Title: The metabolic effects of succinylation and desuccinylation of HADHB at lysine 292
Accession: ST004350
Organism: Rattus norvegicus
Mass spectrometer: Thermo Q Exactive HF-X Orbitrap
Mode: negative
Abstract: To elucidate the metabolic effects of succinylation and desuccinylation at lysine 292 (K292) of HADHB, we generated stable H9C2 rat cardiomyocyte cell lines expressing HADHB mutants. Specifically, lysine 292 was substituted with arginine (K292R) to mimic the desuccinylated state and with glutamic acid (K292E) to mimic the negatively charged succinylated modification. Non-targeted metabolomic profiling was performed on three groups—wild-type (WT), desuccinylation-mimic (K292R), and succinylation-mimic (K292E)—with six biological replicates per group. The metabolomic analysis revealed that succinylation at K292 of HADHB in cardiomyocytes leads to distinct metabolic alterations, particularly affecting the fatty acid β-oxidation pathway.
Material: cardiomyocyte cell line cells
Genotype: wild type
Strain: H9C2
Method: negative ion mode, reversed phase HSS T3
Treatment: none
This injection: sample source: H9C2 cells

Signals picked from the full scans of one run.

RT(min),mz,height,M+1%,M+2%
3.04,167.070,7.8e5,-,-
3.04,290.116,5.1e5,-,-
3.04,141.029,4.9e5,-,-
3.04,136.039,4.6e5,-,-
3.05,145.086,3.1e6,-,-
3.05,252.088,1.2e6,-,-
3.05,417.213,5.6e5,-,-
3.05,708.359,5.1e5,-,-
3.06,636.778,9.9e5,72,-
3.06,282.967,5.5e5,-,-
3.06,282.251,5.4e5,-,-
3.07,491.686,2.4e6,38,-
3.07,984.386,9.6e5,-,-
3.07,163.039,8.8e5,-,-
3.09,570.277,1.6e6,26,-
3.09,278.994,8.8e5,-,-
3.09,618.806,5.0e5,-,-
3.09,167.034,4.9e5,-,-
3.09,79.956,4.7e5,-,-
3.10,232.974,2.7e6,-,-
3.10,225.007,2.4e6,-,-
3.10,96.962,7.3e5,-,-
3.11,241.119,5.0e5,-,-
3.12,612.274,3.0e6,56,-
3.12,289.027,6.0e5,-,-
3.12,131.016,5.3e5,-,-
3.12,635.814,4.2e5,-,-
3.14,108.044,5.8e5,-,-
3.14,455.207,5.2e5,-,-
3.14,99.019,4.9e5,-,-
3.15,473.259,1.5e6,-,-
3.15,408.176,7.6e5,-,-
3.15,874.411,5.4e5,-,-
3.15,79.956,4.6e5,-,-
3.16,158.081,1.9e6,-,-
3.16,99.044,1.6e6,-,-
3.16,134.864,1.5e6,-,-
3.16,449.215,8.3e5,-,-
3.16,236.095,6.7e5,-,-
3.16,313.073,6.4e5,-,-
3.16,688.420,6.0e5,-,-
3.16,210.929,5.8e5,-,-
3.16,351.027,5.6e5,-,-
3.16,215.128,5.0e5,-,-
3.16,460.174,4.5e5,-,-
3.16,417.321,4.4e5,-,-
3.17,96.976,8.9e5,-,-
3.17,119.038,7.0e5,-,-
3.17,760.924,5.9e5,-,-
3.17,387.223,4.5e5,-,-
3.17,159.893,4.3e5,-,-
3.19,474.260,5.3e5,-,-
3.19,329.046,4.9e5,-,-
3.20,410.563,8.8e5,-,-
3.20,136.862,6.3e5,-,-
3.20,221.024,4.1e5,-,-
3.21,277.155,1.0e6,-,-
3.24,577.293,1.6e6,84,-
3.24,534.211,4.9e5,-,-
3.25,479.195,3.2e6,26,9
3.25,333.111,3.1e6,16,-
3.25,673.370,1.2e6,96,-
3.25,160.892,4.4e5,-,-
3.26,149.023,1.4e6,-,-
3.26,490.184,4.5e5,-,-
3.28,83.024,3.1e6,-,-
3.28,106.040,1.8e6,-,-
3.28,192.066,1.6e6,-,-
3.28,449.655,5.8e5,-,-
3.28,289.086,5.7e5,-,-
3.28,99.019,5.1e5,-,-
3.28,125.060,4.2e5,-,-
3.29,118.040,2.6e6,-,-
3.29,878.339,1.9e6,39,26
3.29,593.275,1.3e6,61,-
3.30,231.081,5.8e6,11,-
3.30,517.286,1.6e6,-,-
3.30,784.146,1.5e6,33,-
3.30,213.074,1.2e6,-,-
3.30,493.239,8.8e5,-,-
3.30,215.092,6.8e5,-,-
3.31,185.081,2.9e6,9,-
3.31,391.570,1.8e6,43,-
3.31,125.023,1.7e6,-,-
3.31,197.093,1.5e6,-,-
3.31,740.890,6.1e5,-,-
3.31,339.068,4.6e5,-,-
3.31,329.057,4.5e5,-,-
3.33,921.970,6.1e5,-,-
3.34,132.073,2.4e6,-,-
3.34,526.786,1.2e6,81,-
3.34,380.159,6.3e5,-,-
3.34,189.029,6.1e5,-,-
3.34,85.065,5.2e5,-,-
3.35,241.216,1.7e6,-,-
3.35,193.006,1.3e6,-,-
3.35,573.117,6.0e5,-,-
3.35,89.030,4.9e5,-,-
3.35,268.116,4.8e5,-,-
3.35,125.096,4.2e5,-,-
3.36,277.016,1.2e6,-,-
3.36,717.411,8.4e5,59,-
3.36,674.348,7.7e5,-,-
3.36,468.144,6.6e5,-,-
3.36,752.333,6.0e5,-,-
3.36,139.075,5.7e5,-,-
3.36,780.913,5.4e5,-,-
3.36,525.278,4.7e5,-,-
3.38,213.963,4.6e6,8,8
3.38,500.234,5.3e5,-,-
3.39,172.097,2.1e6,-,-
3.39,222.090,6.4e5,-,-
3.40,96.977,7.8e5,-,-
3.40,153.055,5.3e5,-,-
3.40,917.464,5.1e5,-,-
3.40,137.060,4.1e5,-,-
3.41,202.107,1.9e6,-,-
3.41,379.084,1.9e6,45,-
3.41,153.018,1.1e6,-,-
3.41,561.313,9.2e5,-,-
3.41,731.414,8.0e5,98,-
3.41,759.180,6.6e5,-,-
3.41,227.092,6.4e5,-,-
3.41,537.266,4.8e5,-,-
3.43,240.124,4.3e6,11,-
3.43,372.087,3.9e6,-,-
3.43,467.205,1.8e6,30,37
3.43,436.120,1.7e6,38,-
3.43,394.070,1.7e6,-,-
3.43,321.094,8.8e5,-,-
3.43,416.052,8.2e5,-,-
3.43,252.103,8.1e5,-,-
3.43,152.034,7.7e5,-,-
3.43,378.095,6.0e5,-,-
3.43,338.048,5.7e5,-,-
3.43,310.089,5.2e5,-,-
3.43,189.076,5.1e5,-,-
3.43,261.961,4.2e5,-,-
3.44,431.227,1.3e6,-,-
3.44,354.051,8.9e5,-,-
3.44,491.250,5.2e5,-,-
3.44,332.070,4.8e5,-,-
3.46,462.189,2.1e6,22,-
3.46,479.194,1.0e6,-,-
3.46,229.053,6.5e5,-,-
3.46,567.219,6.3e5,-,-
3.46,418.165,5.7e5,-,-
3.48,245.048,1.6e6,-,-
3.48,390.169,7.8e5,-,-
3.48,138.055,6.8e5,-,-
3.48,456.091,6.3e5,-,-
3.48,768.906,5.9e5,-,-
3.48,897.379,5.8e5,-,-
3.48,254.959,4.5e5,-,-
3.48,516.113,4.4e5,-,-
3.48,227.128,4.2e5,-,-
3.49,374.086,9.7e5,-,-
3.49,811.377,6.7e5,-,-
3.49,366.179,5.3e5,-,-
3.49,450.080,5.2e5,-,-
3.49,430.229,4.3e5,-,-
3.49,299.006,4.1e5,-,-
3.50,471.060,1.5e6,-,-
3.50,348.192,1.3e6,-,-
3.50,76.777,6.8e5,-,-
3.50,493.041,6.2e5,-,-
3.50,330.203,4.2e5,-,-
3.51,83.024,2.2e6,-,-
3.51,106.040,1.6e6,-,-
3.51,385.129,1.3e6,-,-
3.51,439.074,1.3e6,-,-
3.51,455.093,9.1e5,-,-
3.51,787.930,7.8e5,-,-
3.51,364.186,5.9e5,-,-
3.51,241.072,4.2e5,-,-
3.53,564.302,1.2e6,39,-
3.53,288.127,1.0e6,-,-
3.53,508.141,7.8e5,-,-
3.53,797.937,6.1e5,-,-
3.53,979.760,5.4e5,-,-
3.53,279.232,4.1e5,-,-
3.54,863.468,1.5e6,48,-
3.54,706.320,5.6e5,-,-
3.55,199.097,4.7e6,14,-
3.55,373.083,4.6e6,-,-
3.55,449.077,2.4e6,-,-
3.55,127.075,2.1e6,-,-
3.55,329.094,1.6e6,-,-
3.55,863.957,1.5e6,-,-
3.55,621.234,6.5e5,-,-
3.55,638.811,4.9e5,-,-
3.55,365.070,4.1e5,-,-
3.56,273.125,2.7e6,-,-
3.56,409.059,1.2e6,-,-
3.56,775.426,1.1e6,113,-
3.56,164.034,9.8e5,-,-
3.56,638.317,9.0e5,-,-
3.56,548.288,8.7e5,-,-
3.56,137.071,8.4e5,-,-
3.56,431.041,7.6e5,-,-
